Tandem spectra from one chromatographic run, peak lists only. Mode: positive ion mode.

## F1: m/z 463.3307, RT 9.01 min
133.000 = 205
161.142 = 193
183.124 = 218
192.131 = 197
211.165 = 197
261.087 = 230
292.098 = 197
294.806 = 205
300.089 = 201
333.281 = 314
335.244 = 197
342.272 = 209
351.194 = 498
354.217 = 234
389.268 = 297
399.323 = 193
401.318 = 222
402.343 = 218
403.305 = 239
404.338 = 213
405.247 = 347
405.323 = 322
443.370 = 318
460.273 = 201
461.226 = 322
461.341 = 205
461.820 = 209
463.332 = 1000

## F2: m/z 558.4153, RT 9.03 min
133.075 = 162
135.060 = 154
137.130 = 134
151.086 = 184
169.093 = 204
197.090 = 344
218.936 = 162
223.068 = 215
236.139 = 685
243.148 = 142
249.250 = 131
254.159 = 196
265.119 = 134
270.137 = 134
275.139 = 162
313.814 = 151
334.159 = 165
388.269 = 156
390.278 = 221
446.280 = 372
447.279 = 190
447.327 = 162
448.297 = 218
500.400 = 179
501.409 = 207
515.479 = 165
555.402 = 156
558.414 = 1000

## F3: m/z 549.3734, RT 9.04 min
153.059 = 229
163.126 = 244
180.090 = 302
183.076 = 703
192.156 = 259
205.062 = 239
217.168 = 288
223.184 = 239
225.083 = 415
234.129 = 390
235.154 = 278
265.142 = 234
280.280 = 302
294.187 = 244
317.185 = 385
347.232 = 244
351.223 = 244
364.203 = 278
377.193 = 239
437.236 = 415
487.507 = 234
489.349 = 410
524.361 = 273
546.409 = 444
547.371 = 542
547.409 = 512
547.482 = 366
549.381 = 1000

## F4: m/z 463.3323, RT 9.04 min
97.069 = 341
107.090 = 348
123.052 = 311
123.091 = 407
125.069 = 370
135.129 = 311
167.152 = 385
175.090 = 311
177.135 = 333
215.085 = 385
219.182 = 319
235.166 = 459
237.176 = 378
249.244 = 326
251.139 = 496
277.196 = 319
329.249 = 326
341.246 = 363
342.217 = 333
351.194 = 422
376.359 = 319
384.312 = 319
405.253 = 652
431.330 = 319
461.286 = 422
461.332 = 378
461.387 = 474
463.327 = 1000

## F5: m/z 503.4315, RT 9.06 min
109.035 = 308
111.126 = 483
172.127 = 329
197.152 = 301
216.128 = 350
249.203 = 357
263.214 = 364
291.255 = 350
307.241 = 329
333.252 = 301
341.275 = 371
347.206 = 308
364.837 = 301
381.271 = 357
393.257 = 322
415.414 = 531
429.381 = 364
435.274 = 350
441.438 = 573
443.308 = 322
443.403 = 301
445.361 = 371
485.424 = 951
486.422 = 322
486.458 = 329
501.307 = 406
501.412 = 811
503.435 = 1000

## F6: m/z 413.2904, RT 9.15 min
95.094 = 290
108.938 = 244
114.091 = 233
151.159 = 273
161.139 = 267
171.010 = 267
171.105 = 256
177.143 = 267
179.116 = 261
189.032 = 580
190.136 = 239
197.142 = 312
199.110 = 239
201.137 = 244
203.121 = 261
206.977 = 290
246.205 = 239
268.204 = 295
277.160 = 250
301.162 = 790
313.239 = 284
323.258 = 273
342.268 = 267
391.163 = 307
393.387 = 239
410.501 = 256
411.375 = 1000
413.295 = 239

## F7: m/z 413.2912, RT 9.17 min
109.108 = 161
118.127 = 115
137.110 = 112
155.075 = 115
163.162 = 115
171.013 = 299
177.135 = 112
189.024 = 451
189.053 = 120
189.104 = 184
190.034 = 115
197.135 = 128
200.886 = 110
203.114 = 112
207.029 = 115
225.139 = 110
229.131 = 110
243.155 = 115
268.187 = 140
268.308 = 110
301.160 = 1000
303.155 = 112
317.190 = 140
352.784 = 130
411.171 = 122
411.368 = 500
411.458 = 112
413.291 = 413

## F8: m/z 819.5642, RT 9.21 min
158.968 = 123
226.969 = 186
227.228 = 123
314.198 = 118
325.087 = 118
346.050 = 131
347.280 = 126
363.238 = 131
365.324 = 118
391.309 = 267
392.307 = 181
395.165 = 131
413.290 = 175
424.942 = 141
427.317 = 126
429.266 = 1000
430.271 = 278
431.278 = 280
438.523 = 236
451.398 = 212
477.348 = 246
489.452 = 139
541.833 = 126
635.599 = 141
655.545 = 134
816.663 = 120
817.559 = 212
819.570 = 139

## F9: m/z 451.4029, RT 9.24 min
118.153 = 161
123.049 = 151
123.123 = 171
125.033 = 188
134.104 = 164
136.118 = 245
141.101 = 174
164.040 = 161
171.018 = 168
189.025 = 158
190.988 = 171
210.129 = 154
213.107 = 181
219.052 = 154
228.135 = 225
237.132 = 232
247.929 = 195
253.964 = 168
293.253 = 188
301.160 = 584
302.151 = 178
311.986 = 205
324.043 = 178
326.884 = 154
413.294 = 1000
432.421 = 171
449.290 = 181
451.398 = 349

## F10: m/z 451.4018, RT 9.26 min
107.060 = 67
135.125 = 70
136.121 = 133
150.102 = 141
171.014 = 83
174.138 = 78
189.025 = 133
190.021 = 80
191.172 = 73
210.109 = 72
212.138 = 78
232.801 = 88
235.145 = 67
235.179 = 77
277.143 = 69
285.301 = 91
293.154 = 77
301.159 = 399
302.163 = 75
319.176 = 86
359.274 = 81
363.272 = 72
413.220 = 72
413.290 = 1000
414.288 = 136
449.263 = 80
449.316 = 91
451.395 = 89

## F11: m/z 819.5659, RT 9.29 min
391.303 = 107
392.319 = 38
413.290 = 141
414.293 = 86
429.268 = 41
430.265 = 40
451.403 = 30
452.402 = 38
482.560 = 1000
483.562 = 410
484.564 = 131
486.384 = 197
487.385 = 62
816.159 = 31
819.561 = 31

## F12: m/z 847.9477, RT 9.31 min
107.103 = 43
173.134 = 38
226.973 = 36
291.235 = 38
338.380 = 37
385.281 = 40
393.904 = 40
405.203 = 39
409.268 = 39
418.431 = 40
438.522 = 48
439.540 = 54
477.349 = 54
482.559 = 107
483.560 = 73
486.374 = 52
490.448 = 43
508.584 = 79
509.577 = 73
510.589 = 1000
511.330 = 60
511.593 = 678
512.604 = 185
513.380 = 45
513.602 = 45
577.430 = 36
580.404 = 37
845.623 = 47

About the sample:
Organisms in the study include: Acropora, Porites
Mass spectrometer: maXis
Preparation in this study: Tissue discs extracted in 70% methanol/30% water; Bruker maXis qTOF, water-acetonitrile gradient with 0.1% formic acid, 0.5 ml/min, positive mode data-dependent MS/MS.
Method: maXis qTOF positive mode
Extract: 70% methanol
Material: coral or algae tissue disc
Setting: Starbuck island
Transect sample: A
Dataset: Southern Line Islands Coral Interactions metabolome
Repository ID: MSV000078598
